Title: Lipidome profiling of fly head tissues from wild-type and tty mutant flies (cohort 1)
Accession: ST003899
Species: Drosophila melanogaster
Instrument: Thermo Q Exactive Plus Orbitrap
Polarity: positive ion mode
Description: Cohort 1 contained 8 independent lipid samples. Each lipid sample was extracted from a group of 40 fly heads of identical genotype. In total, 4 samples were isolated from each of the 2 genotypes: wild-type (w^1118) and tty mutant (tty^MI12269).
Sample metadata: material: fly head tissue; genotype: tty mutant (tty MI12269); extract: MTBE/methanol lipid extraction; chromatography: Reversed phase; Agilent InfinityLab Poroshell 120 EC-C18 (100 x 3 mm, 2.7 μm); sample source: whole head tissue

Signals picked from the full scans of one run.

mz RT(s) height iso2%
868.740 952 5.8e5 -
928.832 952 2.4e6 -
914.817 952 1.6e6 -
834.718 952 1.5e6 12
930.839 952 6.1e5 -
844.738 956 5.5e7 18
806.722 956 4.4e7 16
929.835 956 1.7e6 -
832.738 957 1.6e7 -
870.754 957 9.0e6 -
838.785 957 3.0e6 20
768.707 958 3.5e7 15
852.801 958 4.1e6 14
810.718 958 8.3e5 -
881.721 958 5.9e5 -
794.723 962 1.8e8 16
878.816 962 2.1e7 20
864.800 962 1.3e7 19
823.746 962 7.8e6 -
825.692 962 9.6e5 24
880.717 962 9.0e5 -
547.472 962 6.2e5 -
820.738 963 2.2e8 -
904.832 963 1.9e7 -
890.816 963 1.2e7 -
782.724 963 3.4e6 15
858.753 963 2.6e6 -
799.677 963 1.0e6 17
549.487 963 2.0e6 8
836.733 965 1.8e6 -
846.754 969 1.2e8 -
930.847 970 7.4e6 -
916.832 970 4.6e6 -
836.733 970 1.6e6 -
863.752 970 6.4e5 -
850.767 970 6.3e5 -
808.739 970 3.8e7 17
956.863 972 1.8e6 -
942.848 972 1.1e6 -
862.749 972 1.0e6 -
851.708 972 8.0e5 -
597.936 972 6.0e5 -
834.754 974 4.1e7 17
872.769 974 3.6e7 20
860.769 974 1.3e7 18
792.708 974 4.7e6 -
766.692 974 3.8e6 -
898.785 974 3.2e6 16
957.867 974 1.1e6 -
593.942 974 8.8e5 -
943.851 974 8.7e5 -
740.676 974 1.4e6 -
866.817 974 1.2e6 22
881.836 974 9.5e5 -
796.739 975 1.3e7 17
831.804 975 8.0e5 -
379.335 975 5.9e5 -
822.754 977 2.3e8 17
906.848 977 2.3e7 21
892.832 977 1.6e7 21
829.797 977 4.9e6 -
827.709 977 1.4e6 14
836.732 978 7.7e5 -
838.749 979 1.4e6 -
932.863 982 1.7e7 24
918.847 982 1.2e7 -
853.724 982 1.3e6 18
909.857 982 9.0e5 -
565.910 982 7.6e5 -
575.503 982 7.1e5 -
550.491 982 5.8e5 -
848.769 982 2.2e8 19
864.764 982 2.1e6 21
810.755 982 1.6e6 18
880.760 982 6.7e5 14
959.882 986 2.6e6 -
958.879 988 3.8e6 -
944.863 988 2.8e6 -
886.785 988 9.5e5 -
874.785 988 6.8e7 -
836.770 988 3.1e7 17
862.785 992 2.5e7 19
794.723 992 7.1e6 -
900.801 992 6.4e6 21
462.342 992 4.0e6 -
888.801 992 3.8e6 -
448.327 992 3.7e6 -
825.774 992 3.5e6 6
367.336 992 2.8e6 4
844.739 992 1.0e6 -
806.723 992 9.3e5 -
768.709 992 8.5e5 18
780.708 992 7.4e5 -
879.740 992 5.8e5 -
855.741 998 1.1e6 -
597.937 998 7.4e5 -
876.801 998 1.2e8 21
850.786 998 1.1e8 19
934.879 998 9.8e6 22
920.863 998 7.1e6 21
947.882 998 3.9e6 -
577.519 998 1.2e6 8
380.339 998 7.2e5 -
377.320 999 7.2e5 -
892.797 1000 7.3e5 -
960.895 1001 7.3e6 25
946.879 1001 5.4e6 -
948.888 1001 1.6e6 -
676.602 1001 9.6e5 -
880.814 1001 8.6e5 -
902.816 1002 6.7e6 -
881.756 1002 1.4e6 18
839.790 1002 7.5e5 -
949.898 1003 9.1e5 -
864.801 1006 1.7e7 19
890.816 1010 5.7e6 -
878.816 1015 2.4e7 19
367.336 1015 2.1e7 5
666.618 1015 4.4e6 12
649.592 1015 2.2e6 16
853.805 1015 1.4e6 7
860.806 1015 7.1e5 16
834.790 1015 5.7e5 -
680.624 1018 6.8e5 -
661.592 1019 1.3e6 -
962.911 1019 7.7e5 -
379.336 1020 1.9e7 4
678.618 1020 7.2e6 -
904.832 1021 5.0e6 -
679.622 1021 3.9e6 -
892.833 1025 3.4e6 20
930.848 1025 6.2e5 -
381.351 1027 1.3e7 4
664.611 1028 9.9e5 -
680.634 1028 4.0e6 13
663.608 1030 1.9e6 -
862.822 1033 8.1e5 18
397.383 1033 7.6e5 6
369.352 1037 4.7e7 4
675.678 1037 2.0e7 12
674.672 1037 1.3e6 -
880.833 1037 8.6e5 17
362.225 1037 6.8e5 -
694.649 1037 6.5e5 19
888.838 1037 6.2e5 18
703.709 1037 5.8e5 16
449.330 1037 8.5e5 -
395.367 1040 7.9e5 -
906.848 1042 3.0e6 22
391.284 1042 7.2e5 -
932.864 1046 9.8e5 -
383.367 1052 3.6e6 5
682.650 1052 1.3e6 13
397.383 1060 3.9e6 5
696.666 1061 1.5e6 14
934.880 1065 7.7e5 23
371.316 1113 6.4e5 -
537.879 1202 1.3e6 4
597.937 1202 6.3e5 6
383.204 1333 1.1e6 2
